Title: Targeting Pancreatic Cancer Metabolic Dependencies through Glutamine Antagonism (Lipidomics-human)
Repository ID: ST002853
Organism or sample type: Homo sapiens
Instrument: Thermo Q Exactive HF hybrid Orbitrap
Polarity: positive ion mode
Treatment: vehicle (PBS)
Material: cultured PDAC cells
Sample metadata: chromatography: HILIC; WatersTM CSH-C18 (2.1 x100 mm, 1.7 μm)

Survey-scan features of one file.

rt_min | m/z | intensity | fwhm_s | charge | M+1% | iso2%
6.92 | 77.7716 | 2.2e4 | 22 | - | - | -
6.92 | 250.1285 | 2.2e4 | 16 | - | - | -
6.92 | 254.0903 | 1.9e4 | 9 | - | - | -
6.94 | 199.1164 | 6.3e4 | 15 | - | - | -
6.94 | 485.9873 | 6.1e4 | 21 | - | - | -
6.94 | 121.5155 | 5.5e4 | 11 | - | - | -
6.94 | 142.0863 | 5.1e4 | 10 | - | - | -
6.94 | 128.1080 | 4.2e4 | 6 | - | - | -
6.94 | 211.0541 | 3.8e4 | 10 | - | - | -
6.94 | 688.1547 | 3.7e4 | 19 | - | - | -
6.94 | 77.7229 | 3.5e4 | 19 | - | - | -
6.94 | 156.0769 | 3.4e4 | 44 | - | - | -
6.94 | 121.5121 | 2.6e4 | 14 | - | - | -
6.94 | 166.5964 | 2.4e4 | 7 | - | - | -
6.94 | 217.1073 | 2.4e4 | 15 | - | - | -
6.94 | 263.1101 | 2.2e4 | 9 | - | - | -
6.94 | 198.1125 | 2.1e4 | 19 | - | - | -
6.96 | 129.0790 | 1.4e5 | 17 | - | - | -
6.96 | 77.7687 | 9.8e4 | 11 | - | - | -
6.96 | 77.7462 | 9.6e4 | 14 | - | - | -
6.96 | 83.0610 | 7.1e4 | 9 | - | - | -
6.96 | 147.9838 | 3.7e4 | 30 | - | - | -
6.96 | 77.7243 | 2.7e4 | 14 | - | - | -
6.96 | 95.0861 | 2.6e4 | 38 | - | - | -
6.96 | 122.0966 | 2.2e4 | 19 | - | - | -
6.96 | 168.0656 | 2.0e4 | 16 | - | - | -
6.96 | 237.9111 | 2.0e4 | 27 | - | - | -
6.96 | 77.7125 | 1.9e4 | 14 | - | - | -
6.99 | 212.1513 | 1.3e5 | 9 | - | - | -
6.99 | 121.5195 | 8.9e4 | 11 | - | - | -
6.99 | 77.7814 | 5.5e4 | 9 | - | - | -
6.99 | 77.7478 | 4.2e4 | 5 | - | - | -
6.99 | 203.1027 | 3.3e4 | 19 | - | - | -
6.99 | 186.0763 | 3.1e4 | 15 | - | - | -
6.99 | 191.1109 | 3.0e4 | 10 | - | - | -
6.99 | 177.1123 | 2.4e4 | 7 | - | - | -
6.99 | 328.1597 | 2.2e4 | 48 | - | - | -
6.99 | 219.0738 | 1.8e4 | 11 | - | - | -
7.01 | 166.0491 | 1.5e5 | 10 | - | - | -
7.01 | 145.0138 | 3.5e4 | 38 | - | - | -
